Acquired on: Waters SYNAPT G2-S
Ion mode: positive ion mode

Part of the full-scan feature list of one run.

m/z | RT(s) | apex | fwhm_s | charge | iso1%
153.090 | 46 | 4.3e3 | 5 | - | -
162.091 | 46 | 4.2e3 | 4 | - | -
227.139 | 46 | 3.9e3 | 5 | - | -
123.091 | 46 | 3.9e3 | 10 | - | -
207.113 | 46 | 3.1e3 | 5 | - | -
206.081 | 46 | 2.8e3 | 5 | - | -
344.152 | 47 | 6.9e4 | 3 | - | -
168.113 | 47 | 3.3e4 | 3 | - | -
166.050 | 47 | 1.8e4 | 4 | - | -
365.156 | 47 | 1.7e4 | 3 | - | -
409.182 | 47 | 1.4e4 | 5 | - | -
219.137 | 47 | 1.2e4 | 3 | - | -
349.182 | 47 | 1.2e4 | 3 | - | -
281.106 | 47 | 1.1e4 | 3 | - | -
283.174 | 47 | 1.1e4 | 5 | - | -
174.091 | 47 | 1.0e4 | 3 | - | -
151.111 | 47 | 8.3e3 | 3 | - | -
237.123 | 47 | 8.3e3 | 3 | - | -
108.044 | 47 | 6.7e3 | 23 | - | -
154.097 | 47 | 6.7e3 | 3 | - | -
196.169 | 47 | 6.6e3 | 4 | - | -
126.022 | 47 | 6.5e3 | 5 | - | -
235.108 | 47 | 6.2e3 | 4 | - | -
237.148 | 47 | 6.2e3 | 3 | - | -
268.153 | 47 | 5.9e3 | 6 | - | -
146.060 | 47 | 5.9e3 | 4 | - | -
191.107 | 47 | 5.7e3 | 4 | - | -
316.121 | 47 | 5.6e3 | 4 | - | -
137.107 | 47 | 5.6e3 | 4 | - | -
153.054 | 47 | 5.5e3 | 5 | - | -
197.128 | 47 | 4.9e3 | 6 | - | -
251.090 | 47 | 4.8e3 | 7 | - | -
177.127 | 47 | 4.8e3 | 4 | - | -
178.086 | 47 | 4.6e3 | 6 | - | -
137.096 | 47 | 4.5e3 | 4 | - | -
168.079 | 47 | 4.4e3 | 4 | - | -
133.101 | 47 | 4.2e3 | 4 | - | -
163.111 | 47 | 4.2e3 | 9 | - | -
189.102 | 47 | 4.1e3 | 4 | - | -
149.096 | 47 | 3.9e3 | 6 | - | -
137.060 | 47 | 3.9e3 | 4 | - | -
145.101 | 47 | 3.8e3 | 12 | - | -
181.086 | 47 | 3.7e3 | 4 | - | -
205.121 | 47 | 3.6e3 | 4 | - | -
175.147 | 47 | 3.5e3 | 5 | - | -
179.106 | 47 | 3.5e3 | 7 | - | -
317.175 | 47 | 3.3e3 | 6 | - | -
191.143 | 47 | 3.2e3 | 4 | - | -
235.132 | 47 | 3.2e3 | 6 | - | -
121.065 | 47 | 3.1e3 | 7 | - | -
229.122 | 47 | 3.0e3 | 3 | - | -
109.101 | 47 | 3.0e3 | 4 | - | -
150.091 | 47 | 3.0e3 | 6 | - | -
242.175 | 47 | 3.0e3 | 6 | - | -
165.127 | 47 | 3.0e3 | 4 | - | -
233.153 | 47 | 3.0e3 | 4 | - | -
147.116 | 47 | 2.9e3 | 6 | - | -
135.080 | 47 | 2.9e3 | 6 | - | -
159.117 | 47 | 2.9e3 | 5 | - | -
132.081 | 47 | 2.9e3 | 10 | - | -
131.085 | 47 | 2.9e3 | 4 | - | -
107.085 | 47 | 2.9e3 | 4 | - | -
262.110 | 47 | 2.9e3 | 7 | - | -
275.138 | 47 | 2.8e3 | 7 | - | -
128.062 | 47 | 2.8e3 | 4 | - | -
225.123 | 47 | 2.8e3 | 4 | - | -
221.153 | 47 | 2.7e3 | 6 | - | -
193.122 | 47 | 2.7e3 | 4 | - | -
251.163 | 47 | 2.7e3 | 6 | - | -
130.065 | 47 | 2.7e3 | 6 | - | -
169.098 | 47 | 2.7e3 | 4 | - | -
223.133 | 47 | 2.6e3 | 4 | - | -
234.149 | 48 | 2.9e4 | 5 | 1 | 15
127.039 | 48 | 1.7e4 | 6 | - | -
215.084 | 48 | 1.4e4 | 8 | 1 | 10
298.200 | 48 | 1.4e4 | 4 | - | -
305.156 | 48 | 8.5e3 | 5 | - | -
265.154 | 48 | 7.6e3 | 7 | - | -
313.070 | 48 | 6.9e3 | 4 | - | -
356.242 | 48 | 6.2e3 | 4 | - | -
266.138 | 48 | 6.0e3 | 6 | - | -
279.082 | 48 | 5.9e3 | 6 | - | -
167.082 | 48 | 4.8e3 | 6 | - | -
211.108 | 48 | 4.0e3 | 5 | - | -
231.139 | 48 | 3.5e3 | 5 | - | -
189.127 | 48 | 3.4e3 | 6 | - | -
216.138 | 48 | 3.3e3 | 6 | - | -
411.183 | 49 | 1.6e4 | 5 | - | -
166.122 | 49 | 6.7e3 | 10 | - | -
401.272 | 49 | 5.6e3 | 4 | - | -
239.139 | 49 | 5.5e3 | 9 | - | -
168.065 | 49 | 5.0e3 | 25 | - | -
218.118 | 49 | 4.5e3 | 5 | - | -
394.148 | 49 | 4.5e3 | 4 | - | -
278.137 | 49 | 4.5e3 | 6 | - | -
358.257 | 49 | 3.6e3 | 5 | - | -
134.096 | 49 | 3.5e3 | 18 | - | -
223.144 | 49 | 3.0e3 | 10 | - | -
153.066 | 51 | 4.2e4 | 21 | 1 | 8
245.095 | 51 | 1.2e4 | 7 | - | -
398.252 | 51 | 1.1e4 | 6 | 1 | 24
252.159 | 51 | 7.0e3 | 22 | - | -
330.226 | 51 | 3.5e3 | 5 | - | -
256.154 | 51 | 3.1e3 | 7 | - | -
310.162 | 52 | 1.7e4 | 6 | 1 | 10
270.169 | 52 | 8.4e3 | 12 | 1 | 16
208.096 | 52 | 2.9e3 | 21 | - | -
188.074 | 53 | 1.6e4 | 8 | 1 | 11
131.049 | 56 | 8.0e3 | 20 | - | -
374.252 | 56 | 6.4e3 | 20 | 1 | 21
103.054 | 57 | 6.2e3 | 19 | 1 | 10
199.107 | 61 | 4.9e3 | 17 | - | -
684.200 | 61 | 4.7e3 | 12 | - | -
142.086 | 61 | 3.8e3 | 14 | - | -
832.238 | 61 | 2.8e3 | 14 | - | -
136.039 | 62 | 1.0e5 | 21 | - | -
154.049 | 62 | 1.8e4 | 21 | 1 | 9
758.219 | 62 | 4.0e3 | 15 | - | -
181.097 | 63 | 7.0e3 | 15 | 1 | 10
610.182 | 63 | 3.3e3 | 11 | 1 | 60
686.199 | 63 | 2.8e3 | 12 | 1 | 38
137.043 | 65 | 7.4e3 | 21 | 1 | 11
298.096 | 65 | 5.3e3 | 8 | 1 | 16
136.061 | 65 | 4.4e3 | 12 | - | -
140.070 | 67 | 4.3e3 | 15 | 1 | 11
194.190 | 67 | 4.1e3 | 15 | 1 | 14
154.097 | 68 | 9.9e3 | 34 | - | -
183.112 | 68 | 7.3e3 | 18 | 1 | 14
125.071 | 68 | 4.6e3 | 26 | - | -
228.063 | 68 | 3.2e3 | 31 | - | -
175.047 | 68 | 3.0e3 | 7 | - | -
154.086 | 68 | 2.8e3 | 23 | - | -
308.146 | 68 | 2.7e3 | 16 | - | -
122.071 | 69 | 4.3e3 | 24 | - | -
167.092 | 70 | 2.9e4 | 23 | 1 | 9
139.098 | 70 | 6.3e3 | 23 | 1 | 14
281.992 | 70 | 3.4e3 | 18 | 1 | 19
175.126 | 70 | 3.1e3 | 6 | - | -
140.082 | 71 | 1.6e4 | 11 | 1 | 8
303.131 | 71 | 3.5e3 | 15 | 1 | 18
246.133 | 71 | 3.3e3 | 33 | 1 | 18
329.192 | 71 | 3.2e3 | 15 | - | -
266.018 | 72 | 3.0e3 | 14 | 1 | 12
150.055 | 73 | 1.2e4 | 9 | - | -
317.038 | 74 | 4.6e3 | 10 | 1 | 16
301.064 | 74 | 3.9e3 | 11 | 1 | 26
251.090 | 75 | 3.5e3 | 9 | - | -
211.118 | 77 | 1.2e4 | 32 | 1 | 14
161.107 | 83 | 1.2e4 | 9 | 1 | 11
235.118 | 84 | 1.8e4 | 26 | 1 | 12
197.128 | 84 | 1.5e4 | 7 | 1 | 11
321.059 | 86 | 5.3e3 | 13 | 1 | 16
121.065 | 86 | 3.7e3 | 5 | - | -
324.058 | 86 | 3.2e3 | 12 | 1 | 20
327.047 | 87 | 6.8e3 | 12 | 1 | 15
289.115 | 87 | 5.8e3 | 27 | 1 | 23
305.088 | 87 | 4.7e3 | 23 | 1 | 18
292.151 | 87 | 3.3e3 | 28 | 1 | 21
425.155 | 87 | 3.1e3 | 28 | 1 | 25
311.073 | 88 | 1.2e4 | 10 | 1 | 13
255.065 | 88 | 5.5e3 | 8 | 1 | 17
319.125 | 88 | 4.1e3 | 27 | 1 | 23
264.120 | 88 | 2.7e3 | 29 | 1 | 30
184.097 | 89 | 5.9e3 | 9 | - | -
166.122 | 89 | 4.8e3 | 9 | - | -
252.120 | 89 | 4.0e3 | 17 | - | -
130.086 | 89 | 4.0e3 | 15 | - | -
136.062 | 90 | 3.9e4 | 11 | 1 | 6
361.365 | 90 | 1.0e4 | 25 | 1 | 13
144.081 | 90 | 6.4e3 | 10 | 1 | 14
150.077 | 90 | 3.7e3 | 28 | - | -
297.144 | 90 | 3.2e3 | 21 | 1 | 18
122.023 | 90 | 2.8e3 | 12 | - | -
139.050 | 91 | 4.3e4 | 23 | 1 | 6
268.103 | 91 | 1.6e4 | 9 | 1 | 13
127.039 | 91 | 3.0e3 | 29 | - | -
257.113 | 91 | 2.8e3 | 11 | - | -
332.330 | 92 | 6.0e4 | 24 | 1 | 22
151.061 | 92 | 5.9e3 | 24 | 1 | 12
155.081 | 92 | 5.4e3 | 10 | - | -
458.471 | 92 | 3.0e3 | 25 | - | -
360.361 | 93 | 4.1e4 | 23 | - | -
610.181 | 94 | 3.1e3 | 78 | - | -
135.091 | 94 | 3.1e3 | 4 | - | -
150.055 | 103 | 3.3e3 | 26 | - | -
169.133 | 104 | 3.0e3 | 6 | - | -
177.102 | 106 | 2.7e4 | 13 | 1 | 13
116.107 | 106 | 5.7e3 | 14 | - | -
149.107 | 113 | 4.9e4 | 10 | 1 | 10
184.063 | 117 | 7.8e3 | 30 | - | -
142.086 | 117 | 6.2e3 | 31 | - | -
222.019 | 117 | 5.0e3 | 29 | 1 | 9
114.066 | 118 | 9.8e4 | 30 | 1 | 5
227.125 | 118 | 4.7e3 | 29 | - | -
104.107 | 118 | 3.2e3 | 29 | - | -
130.122 | 119 | 1.4e4 | 5 | 1 | 9
112.112 | 119 | 5.0e3 | 5 | 1 | 12
183.112 | 122 | 4.2e3 | 13 | 1 | 14
118.122 | 123 | 3.2e3 | 6 | - | -
121.065 | 125 | 3.2e3 | 7 | - | -
112.050 | 127 | 1.4e4 | 26 | 1 | 7
150.054 | 127 | 6.1e3 | 8 | 1 | 15
258.108 | 127 | 5.5e3 | 10 | - | -
336.069 | 127 | 2.8e3 | 7 | - | -
118.065 | 128 | 6.2e3 | 26 | - | -
300.216 | 128 | 3.4e3 | 7 | - | -
166.072 | 129 | 1.5e5 | 11 | 1 | 7
149.045 | 129 | 9.5e3 | 12 | - | -
275.109 | 129 | 5.7e3 | 11 | 1 | 14
297.057 | 129 | 3.7e3 | 10 | 1 | 13
124.050 | 129 | 3.7e3 | 12 | 1 | 10
259.078 | 129 | 3.5e3 | 10 | - | -
180.101 | 129 | 3.5e3 | 10 | 1 | 23
170.092 | 129 | 3.1e3 | 14 | - | -
226.082 | 129 | 2.9e3 | 19 | - | -
457.088 | 131 | 9.4e3 | 12 | 1 | 22
130.065 | 131 | 8.8e3 | 23 | 1 | 12
144.044 | 131 | 5.6e3 | 23 | - | -
441.114 | 131 | 5.1e3 | 15 | 1 | 22
269.075 | 131 | 3.9e3 | 9 | 1 | 21
180.087 | 131 | 3.8e3 | 22 | - | -
316.211 | 131 | 3.2e3 | 22 | 1 | 22
366.153 | 132 | 8.1e3 | 23 | 1 | 27
383.111 | 132 | 3.4e3 | 25 | - | -
172.039 | 132 | 3.1e3 | 22 | 1 | 19
190.050 | 133 | 1.4e4 | 20 | 1 | 13
436.158 | 133 | 5.3e3 | 27 | - | -
179.081 | 133 | 4.9e3 | 15 | - | -
146.117 | 133 | 2.8e3 | 8 | 1 | 15
227.102 | 134 | 4.0e3 | 15 | 1 | 19
174.149 | 136 | 5.9e3 | 14 | - | -
684.200 | 136 | 4.2e3 | 44 | - | -
139.050 | 136 | 3.6e3 | 23 | - | -
137.046 | 137 | 5.9e3 | 19 | - | -
758.219 | 137 | 3.4e3 | 41 | 1 | 73
271.092 | 137 | 3.1e3 | 21 | 1 | 22
126.066 | 138 | 6.0e3 | 24 | - | -
243.101 | 138 | 6.0e3 | 31 | 1 | 20
685.201 | 140 | 2.7e3 | 44 | - | -
200.128 | 142 | 7.8e3 | 8 | 1 | 17
130.122 | 144 | 7.8e3 | 7 | 1 | 9
131.049 | 145 | 6.5e3 | 11 | 1 | 11
112.112 | 145 | 4.8e3 | 7 | - | -
410.179 | 145 | 3.7e3 | 8 | 1 | 29
165.102 | 146 | 3.0e4 | 8 | 1 | 12
103.054 | 146 | 4.0e3 | 12 | 1 | 15
317.095 | 150 | 5.2e3 | 27 | 1 | 12
475.137 | 150 | 3.0e3 | 26 | 1 | 20
633.180 | 151 | 2.6e3 | 26 | 1 | 28
176.077 | 162 | 4.0e3 | 24 | - | -
492.163 | 162 | 3.3e3 | 21 | 1 | 20
138.055 | 163 | 1.8e4 | 21 | 1 | 7
159.051 | 163 | 6.5e3 | 28 | 1 | 7
334.121 | 163 | 5.5e3 | 25 | 1 | 13
297.144 | 163 | 3.7e3 | 14 | 1 | 21
650.207 | 163 | 3.1e3 | 17 | - | -
190.049 | 164 | 8.2e3 | 12 | - | -
279.133 | 164 | 3.0e3 | 22 | - | -
118.065 | 169 | 1.2e4 | 11 | 1 | 10
105.033 | 170 | 1.1e4 | 9 | 1 | 8
170.081 | 170 | 5.3e3 | 18 | - | -
180.065 | 170 | 4.5e3 | 12 | 1 | 10
150.091 | 171 | 1.0e4 | 16 | 1 | 12
160.133 | 171 | 5.9e3 | 29 | - | -
377.145 | 172 | 9.7e3 | 21 | - | -
270.169 | 172 | 3.5e3 | 7 | 1 | 17
271.059 | 172 | 2.8e3 | 33 | - | -
148.133 | 173 | 4.5e3 | 6 | 1 | 15
104.107 | 177 | 8.7e3 | 7 | 1 | 8
130.065 | 178 | 8.8e3 | 15 | 1 | 11
497.057 | 181 | 2.7e3 | 20 | 1 | 27
124.075 | 184 | 3.5e3 | 17 | - | -
501.052 | 185 | 2.7e3 | 22 | 1 | 15
446.052 | 186 | 5.2e3 | 21 | 1 | 22
499.055 | 186 | 3.7e3 | 23 | - | -
338.049 | 186 | 3.6e3 | 22 | - | -
340.046 | 187 | 3.0e3 | 22 | - | -
444.055 | 188 | 4.0e3 | 22 | 1 | 35
245.113 | 193 | 2.6e3 | 11 | 1 | 23
297.144 | 196 | 4.6e3 | 8 | 1 | 17
116.107 | 198 | 1.1e4 | 8 | 1 | 7
316.211 | 198 | 2.7e3 | 20 | - | -
366.154 | 199 | 1.2e4 | 8 | 1 | 22
190.123 | 199 | 3.4e3 | 6 | - | -
299.160 | 199 | 2.6e3 | 6 | - | -
319.126 | 202 | 1.2e4 | 7 | 1 | 14
175.123 | 202 | 6.6e3 | 10 | 1 | 19
251.139 | 202 | 3.7e3 | 12 | 1 | 21
192.102 | 202 | 3.1e3 | 14 | - | -
263.139 | 203 | 1.1e4 | 10 | 1 | 16
279.133 | 203 | 8.6e3 | 12 | 1 | 13
335.100 | 203 | 6.0e3 | 7 | 1 | 19
280.165 | 203 | 5.9e3 | 21 | - | -
237.123 | 203 | 5.7e3 | 12 | - | -
116.070 | 203 | 4.7e3 | 17 | - | -
137.046 | 203 | 3.5e3 | 17 | - | -
219.113 | 203 | 3.0e3 | 10 | 1 | 17
148.112 | 203 | 2.8e3 | 10 | 1 | 17
232.154 | 204 | 3.1e3 | 21 | 1 | 22
374.253 | 205 | 4.5e3 | 9 | 1 | 21
146.060 | 205 | 3.2e3 | 7 | 1 | 16
301.212 | 206 | 4.3e3 | 6 | 1 | 16
243.101 | 212 | 1.3e4 | 7 | 1 | 14
436.159 | 212 | 1.1e4 | 8 | 1 | 27
383.111 | 212 | 7.6e3 | 7 | 1 | 20
457.088 | 212 | 4.7e3 | 7 | 1 | 17
123.044 | 212 | 2.9e3 | 9 | - | -
196.073 | 220 | 5.7e3 | 26 | 1 | 11
447.091 | 221 | 6.9e3 | 7 | 1 | 23
180.100 | 221 | 6.4e3 | 20 | 1 | 14
271.060 | 221 | 6.3e3 | 7 | 1 | 21
165.102 | 221 | 4.9e3 | 20 | - | -
304.299 | 221 | 3.1e3 | 45 | - | -
158.118 | 222 | 5.4e5 | 27 | 1 | 6
110.060 | 222 | 4.7e3 | 23 | 1 | 8
315.227 | 222 | 4.4e3 | 22 | 1 | 21
181.086 | 228 | 5.0e3 | 8 | 1 | 18
144.081 | 228 | 3.8e3 | 6 | 1 | 12
237.149 | 228 | 3.6e3 | 7 | 1 | 19
150.077 | 229 | 1.2e4 | 9 | 1 | 10
282.119 | 229 | 9.5e3 | 9 | 1 | 13
132.102 | 230 | 5.8e3 | 14 | 1 | 10
257.080 | 231 | 2.9e3 | 8 | 1 | 24
120.081 | 232 | 4.0e3 | 8 | 1 | 9
206.045 | 235 | 8.5e3 | 12 | 1 | 11
301.212 | 237 | 8.9e3 | 11 | 1 | 18
182.058 | 239 | 1.1e4 | 15 | 1 | 9
166.084 | 239 | 8.5e3 | 16 | - | -
287.196 | 242 | 2.2e4 | 12 | 1 | 17
285.076 | 242 | 9.6e3 | 10 | 1 | 18
461.107 | 242 | 5.6e3 | 9 | 1 | 30
255.065 | 245 | 2.9e4 | 9 | 1 | 15
431.096 | 245 | 2.9e4 | 9 | 1 | 22
144.102 | 247 | 1.1e6 | 19 | 1 | 6
202.118 | 247 | 3.9e3 | 16 | 1 | 13
279.134 | 247 | 2.8e3 | 12 | - | -
162.055 | 249 | 4.9e3 | 10 | 1 | 12
202.107 | 250 | 3.3e3 | 11 | - | -
118.086 | 251 | 3.8e4 | 15 | 1 | 7
148.133 | 253 | 7.7e3 | 4 | 1 | 10
220.118 | 253 | 7.6e3 | 10 | 1 | 13
242.186 | 253 | 3.6e3 | 5 | 1 | 14
104.107 | 256 | 1.4e4 | 7 | 1 | 7
108.011 | 256 | 6.0e3 | 13 | 1 | 4
126.091 | 257 | 5.9e3 | 6 | 1 | 9
126.022 | 258 | 4.4e4 | 12 | 1 | 4
501.065 | 258 | 2.4e4 | 8 | 1 | 14
251.037 | 258 | 2.0e4 | 9 | 1 | 7
376.051 | 258 | 2.0e4 | 9 | 1 | 9
195.113 | 258 | 1.9e4 | 6 | 1 | 9
751.094 | 258 | 1.9e4 | 7 | 1 | 37
626.079 | 258 | 1.8e4 | 7 | 1 | 21
688.586 | 258 | 6.2e3 | 6 | 1 | 49
813.601 | 258 | 5.7e3 | 6 | 1 | 67
257.081 | 258 | 3.8e3 | 9 | 1 | 22
330.059 | 258 | 2.8e3 | 10 | - | -
751.593 | 258 | 2.8e3 | 7 | 1 | 70
242.186 | 258 | 2.7e3 | 4 | - | -
773.076 | 260 | 3.7e3 | 11 | 1 | 15
176.165 | 262 | 3.8e4 | 4 | - | -
171.149 | 262 | 5.7e3 | 3 | - | -
140.071 | 263 | 3.3e4 | 6 | 1 | 8
137.071 | 265 | 3.4e5 | 3 | 1 | 6
132.102 | 269 | 2.4e4 | 4 | 1 | 7
158.118 | 269 | 4.6e3 | 19 | - | -
254.161 | 269 | 3.7e3 | 4 | - | -
211.108 | 269 | 3.5e3 | 4 | 1 | 18
332.331 | 271 | 3.0e4 | 22 | 1 | 23
360.362 | 271 | 2.0e4 | 22 | 1 | 27
304.300 | 271 | 3.2e3 | 22 | - | -
109.076 | 273 | 1.4e4 | 5 | 1 | 6
230.186 | 273 | 8.1e3 | 5 | - | -
126.102 | 273 | 6.2e3 | 6 | 1 | 12
142.123 | 275 | 1.8e4 | 6 | 1 | 10
138.055 | 276 | 3.4e5 | 11 | 1 | 6
229.155 | 276 | 1.4e4 | 9 | 1 | 17
160.097 | 276 | 4.8e3 | 10 | - | -
127.039 | 276 | 3.6e3 | 9 | - | -
176.011 | 278 | 2.1e4 | 4 | 1 | 8
132.021 | 278 | 1.0e4 | 4 | - | -
182.058 | 278 | 4.4e3 | 5 | - | -
364.904 | 279 | 4.1e3 | 4 | - | -
267.111 | 279 | 3.5e3 | 7 | - | -
201.934 | 280 | 1.6e4 | 9 | - | -
225.970 | 280 | 3.6e3 | 6 | 1 | 11
378.983 | 280 | 3.3e3 | 10 | 1 | 18
176.875 | 280 | 3.0e3 | 9 | - | -
397.887 | 281 | 5.4e3 | 15 | 1 | 11
691.818 | 282 | 1.6e4 | 20 | 1 | 12
122.071 | 282 | 1.1e4 | 4 | 1 | 6
144.048 | 282 | 9.2e3 | 4 | 1 | 8
593.841 | 282 | 8.1e3 | 16 | 1 | 10
495.864 | 282 | 5.3e3 | 20 | 1 | 12
265.112 | 282 | 4.0e3 | 4 | 1 | 11
136.940 | 290 | 1.6e5 | 17 | - | -
138.938 | 290 | 1.8e4 | 17 | - | -
235.921 | 290 | 5.3e3 | 17 | - | -
236.916 | 292 | 3.1e4 | 15 | - | -
336.891 | 292 | 5.7e3 | 14 | 1 | 7
826.776 | 293 | 9.5e3 | 14 | 1 | 19
